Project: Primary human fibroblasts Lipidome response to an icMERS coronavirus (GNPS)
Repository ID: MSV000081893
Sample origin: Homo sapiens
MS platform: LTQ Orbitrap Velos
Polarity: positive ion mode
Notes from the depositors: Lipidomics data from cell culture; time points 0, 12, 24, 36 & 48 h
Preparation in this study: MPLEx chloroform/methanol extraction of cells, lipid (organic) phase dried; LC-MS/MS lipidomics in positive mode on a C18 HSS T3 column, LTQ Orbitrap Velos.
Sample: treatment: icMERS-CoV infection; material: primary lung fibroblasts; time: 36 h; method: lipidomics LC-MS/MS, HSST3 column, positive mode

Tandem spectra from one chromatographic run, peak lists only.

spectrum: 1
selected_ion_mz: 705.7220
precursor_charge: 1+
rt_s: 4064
mz: [184.0703, 398.4707, 421.5147, 563.7766, 564.6995, 574.7207, 579.3787, 580.6266, 617.7952, 629.7911, 631.5095, 644.9557, 645.7878, 646.7628, 647.8024, 648.8138, 649.7604, 659.7682, 660.8232, 663.8151, 669.8865, 670.8312, 672.8725, 673.8666, 677.9078, 687.0125, 687.8563, 688.7990]
intensity: [10, 5, 3, 3, 4, 24, 12, 5, 3, 3, 4, 5, 10, 3, 5, 3, 4, 3, 3, 3, 11, 3, 3, 6, 3, 32, 100, 12]

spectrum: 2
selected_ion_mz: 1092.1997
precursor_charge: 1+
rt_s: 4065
mz: [113.1473, 123.8575, 210.1779, 218.0982, 252.9780, 282.3123, 296.3302, 297.3365, 314.1377, 324.7845, 475.2737, 487.3650, 501.3781, 533.4279, 535.6036, 538.5903, 539.5941, 540.5976, 552.6069, 553.6103, 554.6130, 655.8571, 660.7247, 686.7429, 910.9257, 925.0953, 1055.8357]
intensity: [2, 2, 2, 2, 2, 2, 5, 4, 2, 2, 2, 26, 4, 2, 3, 53, 97, 46, 52, 100, 52, 2, 2, 2, 2, 2, 2]

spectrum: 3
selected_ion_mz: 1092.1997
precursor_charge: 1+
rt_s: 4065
mz: [487.4898, 538.7424, 539.7277, 540.7203, 552.7653, 553.7407, 554.7092, 555.5713, 1074.2146, 1092.2113]
intensity: [4, 59, 100, 40, 60, 99, 48, 2, 2, 6]

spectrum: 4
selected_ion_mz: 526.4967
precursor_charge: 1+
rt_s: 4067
mz: [297.3711, 507.6926, 508.7143]
intensity: [22, 100, 41]

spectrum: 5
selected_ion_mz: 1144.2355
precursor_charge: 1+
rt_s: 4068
mz: [515.6620, 517.5514, 539.5936, 552.7733, 553.4694, 554.5364, 557.5776, 561.6790, 566.6669, 569.6274, 583.6183, 592.7678, 593.7921, 661.8441, 679.7950, 759.8186, 809.9048, 856.0376, 891.6483, 892.7469, 1056.1838, 1070.3794, 1072.2880, 1084.1763, 1108.1687, 1112.1042, 1126.1139, 1127.1060]
intensity: [4, 6, 9, 30, 3, 5, 4, 5, 3, 5, 6, 100, 3, 5, 3, 34, 3, 3, 6, 3, 3, 4, 4, 17, 5, 25, 44, 4]

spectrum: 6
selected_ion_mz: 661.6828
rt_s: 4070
mz: [264.3138, 265.3048, 381.4560, 478.6665, 507.7776, 521.7425, 535.6785, 549.7600, 559.7272, 563.7603, 573.7592, 577.7222, 585.8376, 587.7722, 591.8340, 600.9855, 601.8410, 603.7427, 605.7543, 615.8558, 617.8101, 619.8572, 625.8285, 629.7737, 631.7898, 642.8925, 643.8227, 644.9069]
intensity: [3, 1, 2, 2, 2, 2, 3, 2, 2, 2, 2, 3, 4, 2, 2, 1, 3, 5, 9, 3, 2, 4, 18, 5, 3, 11, 100, 5]

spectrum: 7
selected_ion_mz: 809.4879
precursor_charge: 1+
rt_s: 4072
mz: [183.9894, 333.3479, 340.0657, 347.3963, 361.4477, 417.4610, 434.7028, 435.4897, 457.4139, 483.2876, 513.5103, 539.4132, 552.8505, 626.7046, 668.7656, 684.7545, 711.7043, 735.6941, 749.5947, 750.6796, 751.8232, 752.8446, 753.7979, 765.8326, 773.6613, 790.8344, 791.8481, 792.6254]
intensity: [10, 2, 17, 2, 2, 45, 7, 100, 3, 2, 3, 4, 3, 3, 2, 2, 3, 4, 16, 43, 3, 3, 6, 3, 2, 15, 39, 24]

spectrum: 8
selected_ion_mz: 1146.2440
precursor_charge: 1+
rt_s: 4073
mz: [538.7755, 552.7103, 553.6817, 554.4691, 593.8021, 594.7842, 595.5955, 608.8571, 622.8958, 759.7748, 1114.1981, 1128.1395]
intensity: [1, 46, 2, 1, 4, 100, 2, 4, 2, 5, 5, 7]

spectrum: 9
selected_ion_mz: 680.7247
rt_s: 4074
mz: [595.8167, 596.8001, 624.7325, 625.7016, 644.8221, 645.8583, 661.8900, 662.8418, 663.8204]
intensity: [19, 6, 6, 5, 7, 11, 20, 100, 43]

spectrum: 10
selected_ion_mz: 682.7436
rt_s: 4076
mz: [246.2093, 339.3815, 395.7054, 437.5311, 507.6028, 521.7841, 550.9552, 551.7123, 564.7554, 585.7986, 587.2759, 596.5805, 609.4271, 610.8654, 620.7568, 623.2184, 624.7016, 626.7203, 631.9482, 633.8833, 646.0388, 646.8885, 647.8448, 649.4109, 652.1226, 664.0400, 664.8748, 665.8495]
intensity: [1, 1, 1, 2, 1, 1, 2, 6, 2, 1, 1, 1, 1, 2, 2, 1, 2, 2, 1, 2, 2, 8, 22, 1, 1, 10, 100, 7]

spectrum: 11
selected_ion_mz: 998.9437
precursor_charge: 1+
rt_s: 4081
mz: [106.8940, 184.0730, 348.1387, 348.8171, 574.5859, 670.4899, 679.5303, 745.4905, 746.5094, 786.9387, 833.7430, 858.4936, 938.8924, 980.9745, 994.6537]
intensity: [5, 100, 4, 4, 9, 5, 5, 6, 19, 4, 5, 4, 8, 14, 4]

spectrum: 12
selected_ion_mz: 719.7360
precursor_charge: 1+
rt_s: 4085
mz: [184.0809, 435.4637, 577.6483, 578.6317, 579.6075, 643.8291, 645.7743, 658.8143, 659.7522, 660.8928, 661.7758, 662.7565, 663.7379, 673.8639, 674.9244, 676.7401, 677.7936, 683.1613, 683.8605, 684.8157, 685.8219, 686.7793, 687.8350, 691.0422, 691.8474, 700.8450, 701.8431, 702.7766]
intensity: [7, 4, 5, 54, 4, 3, 4, 6, 16, 9, 8, 12, 12, 4, 4, 3, 4, 3, 12, 7, 6, 4, 5, 3, 3, 37, 100, 23]

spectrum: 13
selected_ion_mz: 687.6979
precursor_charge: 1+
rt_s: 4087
mz: [393.4203, 430.1703, 431.2625, 432.1818, 435.5266, 463.4779, 491.5929, 505.5590, 519.6234, 533.6440, 547.6772, 553.7764, 554.7488, 555.7619, 556.7554, 561.6621, 571.7003, 575.7477, 585.7552, 589.7745, 603.7490, 617.7529, 627.7439, 629.7988, 631.7820, 651.8372, 668.8649, 669.8298]
intensity: [5, 4, 6, 5, 5, 5, 5, 7, 9, 6, 6, 9, 28, 50, 20, 7, 8, 5, 6, 6, 7, 4, 13, 13, 5, 10, 11, 100]

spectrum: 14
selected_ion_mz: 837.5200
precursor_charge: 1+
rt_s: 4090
mz: [340.0472, 445.5374, 446.2982, 462.1386, 463.5375, 464.3763, 480.6640, 777.9169, 778.7356, 780.7225, 781.8148, 819.0052, 819.9756, 820.6135]
intensity: [12, 52, 1, 2, 100, 2, 1, 2, 19, 2, 2, 3, 7, 16]

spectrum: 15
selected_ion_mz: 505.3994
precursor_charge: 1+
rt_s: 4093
mz: [109.1120, 111.1298, 123.1334, 125.1277, 151.1689, 193.1265, 253.1719, 266.3170, 281.2383, 283.2105, 323.4031, 361.4048, 365.4519, 375.3324, 379.3046, 381.4368, 392.4553, 393.4545, 403.4967, 417.2693, 431.4868, 445.3049, 447.4106, 449.4969, 469.6584, 487.4869, 488.4141, 497.0122]
intensity: [4, 2, 3, 4, 6, 3, 3, 6, 3, 3, 4, 5, 3, 3, 3, 2, 6, 5, 6, 5, 5, 5, 5, 3, 4, 100, 6, 3]

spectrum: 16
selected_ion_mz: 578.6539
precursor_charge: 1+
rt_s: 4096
mz: [268.2995, 294.3153, 296.3309, 322.3463, 324.3623, 560.6130]
intensity: [23, 68, 25, 26, 77, 100]

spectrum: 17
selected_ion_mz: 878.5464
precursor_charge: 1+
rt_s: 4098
mz: [184.0191, 283.2647, 523.6018, 577.5662, 595.5694, 596.6304, 597.6303, 598.5990, 599.7161, 600.5668, 604.6752, 623.7418, 737.8093, 766.7025, 780.8408, 818.2124, 818.8855, 819.7974, 820.8119, 821.8901, 822.8859, 835.9669, 842.6971, 843.9679, 846.9049, 859.9290, 860.9305, 861.9342]
intensity: [38, 11, 8, 7, 29, 20, 62, 28, 16, 9, 13, 11, 9, 8, 8, 10, 17, 28, 8, 12, 11, 8, 11, 7, 8, 70, 100, 30]

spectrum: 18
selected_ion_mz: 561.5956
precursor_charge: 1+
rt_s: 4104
mz: [123.1615, 151.1356, 153.1374, 165.1899, 179.2069, 207.2200, 239.2517, 249.3077, 264.3217, 292.3354, 293.3516, 295.3493, 309.3662, 323.3881, 489.5776, 491.6822, 503.4638, 512.5179, 525.5763, 529.5010, 542.7229, 543.7097, 544.6409]
intensity: [5, 6, 4, 8, 4, 4, 4, 4, 7, 39, 13, 7, 9, 9, 12, 7, 6, 4, 5, 17, 10, 100, 71]

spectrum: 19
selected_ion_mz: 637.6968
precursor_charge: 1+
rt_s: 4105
mz: [91.9830, 95.0852, 97.1006, 114.0190, 123.1171, 181.8374, 259.2055, 260.3279, 267.2683, 272.2961, 299.3523, 300.3263, 301.3289, 356.0148, 357.3921, 366.2979, 454.5087, 525.1764, 533.1813, 549.6166, 558.4457, 564.9621, 567.6216, 581.2432, 591.6241, 609.6569, 618.7019, 619.6537]
intensity: [4, 11, 5, 5, 5, 4, 35, 4, 5, 5, 4, 16, 13, 5, 8, 7, 5, 8, 5, 5, 4, 4, 6, 17, 100, 6, 5, 42]

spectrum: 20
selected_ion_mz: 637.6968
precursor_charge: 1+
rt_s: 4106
mz: [259.2242, 267.3213, 283.3428, 366.4251, 367.4529, 369.2611, 544.6959, 549.6410, 550.8535, 562.6110, 563.5748, 572.8731, 573.8254, 577.7261, 579.7134, 581.4470, 582.5277, 591.0332, 591.7703, 602.7863, 605.8010, 607.7985, 609.8464, 618.8454, 619.8270, 620.7867, 622.4707, 628.9576]
intensity: [30, 3, 4, 3, 3, 4, 8, 7, 3, 4, 3, 4, 6, 7, 6, 24, 4, 7, 100, 11, 4, 4, 6, 17, 94, 94, 3, 6]

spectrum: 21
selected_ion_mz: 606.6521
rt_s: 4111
mz: [284.3423, 300.3410, 312.3625, 338.4181, 340.3824, 341.0422, 350.4305, 587.8361, 588.7468, 589.7143]
intensity: [76, 18, 6, 2, 100, 4, 3, 2, 12, 4]

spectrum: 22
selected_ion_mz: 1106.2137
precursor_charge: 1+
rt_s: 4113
mz: [296.3306, 297.3345, 535.6007, 552.6068, 553.6101, 554.6134]
intensity: [3, 3, 2, 50, 100, 53]

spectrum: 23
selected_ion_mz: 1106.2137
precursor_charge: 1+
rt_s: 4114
mz: [552.7786, 553.7141, 554.6559, 555.3734]
intensity: [50, 100, 50, 2]

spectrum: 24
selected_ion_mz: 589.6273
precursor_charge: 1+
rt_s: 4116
mz: [123.0570, 137.0512, 151.1596, 165.1554, 179.1756, 193.1839, 235.2257, 253.3192, 267.2909, 281.3237, 309.3565, 320.3711, 323.3744, 351.4201, 393.4053, 421.5127, 435.5058, 445.5276, 477.5631, 487.5513, 501.5979, 505.6650, 519.6755, 533.7020, 553.6496, 570.8296, 571.7403, 572.7240]
intensity: [3, 4, 10, 6, 4, 7, 3, 3, 4, 4, 6, 3, 6, 9, 10, 12, 13, 3, 12, 3, 3, 13, 8, 6, 3, 4, 100, 8]

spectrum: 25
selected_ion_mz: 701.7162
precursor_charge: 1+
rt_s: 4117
mz: [295.3247, 309.3509, 323.3766, 337.4028, 351.4240, 365.4414, 379.4340, 393.4663, 421.4962, 435.5321, 491.5623, 505.5864, 533.6732, 547.6454, 561.6926, 575.7609, 603.7585, 613.7272, 617.7739, 631.7850, 641.7802, 643.8085, 645.8499, 655.8637, 665.8491, 683.0426, 683.8743, 684.7340]
intensity: [5, 6, 5, 6, 7, 7, 6, 7, 5, 8, 5, 5, 7, 5, 6, 5, 5, 7, 6, 5, 7, 9, 6, 5, 9, 13, 100, 7]

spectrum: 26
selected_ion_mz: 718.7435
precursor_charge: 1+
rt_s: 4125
mz: [184.0686, 393.4391, 394.4763, 450.5502, 490.6931, 575.7242, 577.6362, 630.8565, 644.9788, 645.8704, 657.8954, 658.8525, 659.8308, 660.8995, 661.9385, 662.7999, 665.9370, 672.8778, 673.8815, 682.8571, 683.8604, 685.7301, 686.8828, 689.9719, 690.8496, 699.9144, 700.8903, 701.8555]
intensity: [5, 1, 2, 2, 2, 1, 40, 1, 2, 1, 2, 5, 2, 3, 3, 5, 2, 3, 1, 3, 12, 4, 8, 1, 2, 15, 49, 100]

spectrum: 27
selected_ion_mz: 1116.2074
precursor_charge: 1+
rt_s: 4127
mz: [487.5060, 534.8214, 538.6676, 550.7338, 552.7926, 564.7468, 566.8185, 578.8029, 592.8173, 611.8169, 652.8013, 723.7627, 782.6400, 928.2865, 937.3969, 960.1298, 984.5514, 1014.0707, 1028.1635, 1042.1812, 1054.3162, 1056.1738, 1058.0823, 1072.1542, 1084.0209, 1097.6416, 1098.2723, 1116.2114]
intensity: [3, 3, 6, 10, 88, 81, 11, 7, 3, 3, 4, 4, 4, 4, 3, 4, 4, 3, 4, 5, 3, 9, 9, 3, 5, 6, 27, 100]

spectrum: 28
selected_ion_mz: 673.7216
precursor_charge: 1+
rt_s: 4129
mz: [337.3998, 477.7097, 519.6518, 533.7452, 547.7482, 555.8383, 556.8434, 560.7599, 561.7709, 571.8060, 575.7819, 589.7862, 597.7858, 599.7582, 603.8275, 613.8274, 614.7332, 615.7125, 617.8203, 628.8774, 629.7976, 631.7745, 637.7649, 641.8651, 645.8224, 654.9429, 655.8395, 656.8208]
intensity: [2, 2, 3, 3, 3, 5, 4, 3, 4, 3, 3, 4, 2, 3, 3, 8, 3, 10, 5, 3, 2, 4, 5, 4, 2, 16, 100, 9]

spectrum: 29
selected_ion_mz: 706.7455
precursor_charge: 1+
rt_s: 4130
mz: [167.2138, 184.0574, 324.3825, 382.4105, 392.4655, 436.4932, 450.5456, 549.7573, 579.4975, 580.6133, 592.8698, 630.7990, 632.8412, 633.8685, 646.7854, 647.8412, 648.8660, 653.8182, 660.9415, 669.9222, 670.8750, 671.8523, 672.8470, 673.8483, 674.8329, 687.8374, 688.8719, 689.8505]
intensity: [2, 12, 7, 12, 3, 7, 2, 2, 2, 3, 2, 2, 6, 4, 4, 2, 5, 16, 5, 2, 9, 100, 9, 4, 4, 12, 52, 39]

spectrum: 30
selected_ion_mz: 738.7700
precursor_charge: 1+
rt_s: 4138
mz: [193.1557, 361.3558, 378.4091, 439.5198, 521.6596, 596.8580, 597.6536, 606.8033, 607.8187, 613.8003, 631.8389, 650.8282, 655.9469, 667.9039, 673.9355, 678.7598, 680.0807, 680.7577, 682.8894, 685.8835, 692.8438, 694.7727, 695.8250, 703.9386, 710.9454, 719.7472, 720.8303, 721.7294]
intensity: [7, 7, 17, 6, 6, 8, 7, 8, 51, 8, 10, 10, 9, 6, 18, 10, 6, 23, 19, 16, 6, 7, 5, 23, 7, 11, 100, 33]

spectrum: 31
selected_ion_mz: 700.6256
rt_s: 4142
mz: [434.5270, 445.5425, 476.5602, 537.7113, 553.7756, 554.7293, 555.7167, 567.7382, 568.7534, 569.7211, 571.7476, 572.6678, 602.7332, 640.7686, 641.7911, 642.7326, 643.7767, 656.9296, 664.8342, 665.7314, 667.8884, 668.8315, 670.8821, 671.8667, 672.7778, 681.7769, 682.8221, 683.7207]
intensity: [4, 4, 4, 5, 11, 25, 9, 20, 50, 29, 8, 11, 4, 5, 10, 10, 7, 7, 6, 7, 4, 6, 8, 8, 4, 45, 100, 99]

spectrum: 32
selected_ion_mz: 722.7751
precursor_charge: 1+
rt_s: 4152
mz: [359.4275, 364.3926, 367.3799, 397.4471, 538.7257, 596.6218, 643.7902, 646.9113, 647.8615, 650.8108, 659.7358, 661.9033, 662.8572, 663.7413, 664.7325, 665.7642, 666.7708, 667.6516, 669.9106, 675.9016, 676.8872, 687.0385, 687.8492, 688.6067, 690.8776, 704.0380, 705.0233, 705.8431]
intensity: [2, 4, 2, 2, 3, 3, 3, 5, 11, 2, 3, 4, 7, 4, 7, 3, 2, 5, 13, 3, 3, 8, 45, 2, 2, 15, 61, 100]

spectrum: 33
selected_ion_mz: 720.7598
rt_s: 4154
mz: [95.0855, 97.1009, 99.0801, 109.1012, 111.1171, 123.1168, 124.9993, 125.1333, 135.1175, 137.1317, 151.1493, 184.0729, 268.2986, 336.7094, 365.3715, 380.3857, 408.4166, 515.5040, 701.7361, 702.7460]
intensity: [4, 4, 2, 4, 2, 4, 2, 1, 1, 1, 1, 100, 1, 1, 1, 1, 2, 1, 1, 6]

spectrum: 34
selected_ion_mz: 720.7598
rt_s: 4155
mz: [184.0497, 227.1614, 283.2867, 311.2857, 339.3546, 353.4317, 367.3614, 381.4280, 395.4560, 409.4664, 423.3496, 465.4915, 479.5488, 493.5742, 507.6774, 577.6476, 579.6806, 605.6711, 647.8922, 660.8077, 662.7656, 674.7039, 684.8717, 685.8402, 686.9403, 701.9761, 703.0017, 703.8462]
intensity: [8, 4, 4, 4, 5, 4, 4, 4, 3, 4, 4, 4, 4, 4, 4, 3, 6, 3, 4, 5, 5, 3, 4, 31, 3, 17, 59, 100]

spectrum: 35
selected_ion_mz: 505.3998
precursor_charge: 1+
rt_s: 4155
mz: [109.0924, 111.0986, 123.0652, 125.1125, 139.0769, 151.1760, 179.1793, 221.2689, 235.2599, 253.1469, 267.2039, 281.2906, 283.0038, 291.3068, 305.3357, 351.3998, 393.4545, 417.2171, 421.4687, 431.5054, 445.4140, 447.3924, 449.5162, 469.4838, 487.5516, 488.3947, 489.1598, 496.7635]
intensity: [3, 4, 3, 4, 3, 5, 2, 2, 3, 4, 2, 6, 3, 3, 4, 2, 4, 4, 3, 2, 3, 3, 2, 2, 100, 7, 2, 2]

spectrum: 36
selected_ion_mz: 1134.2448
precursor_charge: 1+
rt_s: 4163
mz: [268.3003, 269.3030, 296.3309, 297.3341, 298.3384, 300.3251, 301.3287, 324.3620, 325.3654, 326.3637, 328.3605, 352.3908, 353.3953, 534.5947, 535.6000, 536.6059, 552.6066, 553.6101, 554.6133, 562.6225, 563.6311, 564.6365, 580.6383, 581.6412, 582.6447, 1045.3815]
intensity: [6, 2, 27, 20, 3, 4, 3, 7, 6, 1, 1, 4, 3, 3, 5, 2, 51, 99, 47, 3, 7, 2, 50, 100, 57, 1]

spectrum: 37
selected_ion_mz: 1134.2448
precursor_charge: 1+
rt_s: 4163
mz: [552.8029, 553.7601, 554.7191, 555.5940, 580.8546, 581.7740, 582.7269, 583.5141]
intensity: [48, 92, 45, 1, 51, 100, 53, 2]

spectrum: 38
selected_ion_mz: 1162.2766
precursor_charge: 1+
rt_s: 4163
mz: [296.3318, 324.3637, 563.6315, 580.6383, 581.6411, 582.6443, 583.6453]
intensity: [1, 1, 2, 49, 100, 56, 2]

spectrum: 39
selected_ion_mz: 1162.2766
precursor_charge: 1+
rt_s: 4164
mz: [581.0134, 581.8547, 582.7350]
intensity: [61, 100, 43]

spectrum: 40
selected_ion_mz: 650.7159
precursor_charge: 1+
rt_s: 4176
mz: [127.0937, 139.1620, 141.0723, 153.1458, 167.2049, 169.1685, 181.2232, 267.3367, 295.3063, 296.3712, 300.3546, 310.3795, 323.3897, 328.4029, 356.4269, 370.3870, 398.4202, 590.7348, 619.9129, 632.1310, 632.9635, 633.7970]
intensity: [1, 2, 1, 3, 1, 1, 1, 2, 19, 1, 4, 15, 24, 6, 7, 2, 4, 1, 1, 6, 28, 100]

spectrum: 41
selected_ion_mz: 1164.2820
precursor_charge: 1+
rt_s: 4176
mz: [297.3343, 325.3655, 563.6285, 564.6329, 565.6438, 580.6382, 581.6411, 582.6443, 583.6479, 584.6506]
intensity: [2, 1, 1, 2, 1, 16, 66, 100, 63, 16]

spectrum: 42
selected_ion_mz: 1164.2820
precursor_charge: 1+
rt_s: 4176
mz: [564.7527, 580.8522, 581.8287, 582.7798, 583.7397, 584.7356]
intensity: [1, 18, 68, 100, 69, 18]

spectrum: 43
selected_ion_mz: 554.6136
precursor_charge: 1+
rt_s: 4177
mz: [268.2999, 269.3032, 282.3156, 283.3189, 296.3312, 297.3345, 298.3378, 300.3259, 301.3292, 302.3323, 324.3622, 325.3656, 353.3964, 535.6003, 536.6042, 554.6142]
intensity: [2, 3, 4, 4, 75, 100, 15, 9, 12, 2, 2, 4, 1, 36, 13, 77]

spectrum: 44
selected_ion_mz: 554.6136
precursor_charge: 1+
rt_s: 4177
mz: [535.8911, 536.8436]
intensity: [100, 5]

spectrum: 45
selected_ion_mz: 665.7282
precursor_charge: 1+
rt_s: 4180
mz: [171.1376, 227.1729, 245.2345, 300.3488, 552.5497, 553.5596, 577.7058, 591.5775, 594.8089, 595.7728, 605.8347, 607.7288, 608.6489, 609.5455, 610.5325, 619.8207, 630.7386, 637.8782, 646.9867, 647.8001, 648.7982]
intensity: [20, 13, 14, 17, 6, 12, 3, 6, 3, 6, 4, 5, 19, 100, 3, 7, 22, 3, 16, 41, 43]

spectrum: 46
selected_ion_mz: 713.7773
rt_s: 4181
mz: [123.1168, 132.1381, 133.1415, 580.6384, 581.6414, 582.6447]
intensity: [1, 18, 6, 5, 39, 100]

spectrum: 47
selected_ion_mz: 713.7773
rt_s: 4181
mz: [580.8304, 581.8439, 582.7745, 583.4490, 694.8601, 695.8696]
intensity: [14, 83, 100, 5, 3, 8]

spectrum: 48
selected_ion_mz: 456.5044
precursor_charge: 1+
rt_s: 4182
mz: [104.0623, 121.8593, 243.2470, 300.3253, 301.3289, 302.3320, 311.3501, 329.3602, 330.3617, 340.3822, 357.3922, 358.3987, 404.0022, 431.8044, 440.1997, 444.2495]
intensity: [3, 3, 3, 28, 100, 93, 6, 14, 18, 5, 4, 6, 3, 3, 4, 4]

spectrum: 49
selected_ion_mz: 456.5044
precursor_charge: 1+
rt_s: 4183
mz: [297.3617, 300.3711, 303.3337, 311.3883, 314.3349, 396.3322, 398.4302, 401.2418, 410.6643, 414.4643, 420.4674, 438.4575, 439.3155, 456.5096]
intensity: [1, 100, 12, 2, 1, 3, 2, 1, 3, 2, 1, 9, 3, 23]

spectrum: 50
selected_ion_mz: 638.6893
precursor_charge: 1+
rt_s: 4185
mz: [271.2226, 283.3097, 298.3652, 300.3383, 310.3469, 311.3078, 316.3227, 326.3925, 328.3749, 400.4529, 466.5255, 550.6370, 559.6983, 566.8264, 577.6984, 578.6262, 579.8572, 580.5477, 581.4170, 582.4633, 583.3077, 592.7995, 602.6045, 606.7896, 619.9765, 620.7671, 621.7639, 629.9196]
intensity: [5, 6, 6, 18, 4, 9, 5, 6, 9, 7, 4, 8, 4, 4, 5, 11, 7, 7, 4, 20, 5, 6, 7, 15, 37, 100, 31, 5]

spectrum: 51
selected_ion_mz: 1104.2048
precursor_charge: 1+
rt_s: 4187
mz: [268.3013, 296.3297, 324.3618, 506.5589, 524.5750, 552.6067, 580.6380]
intensity: [2, 5, 1, 1, 93, 75, 100]
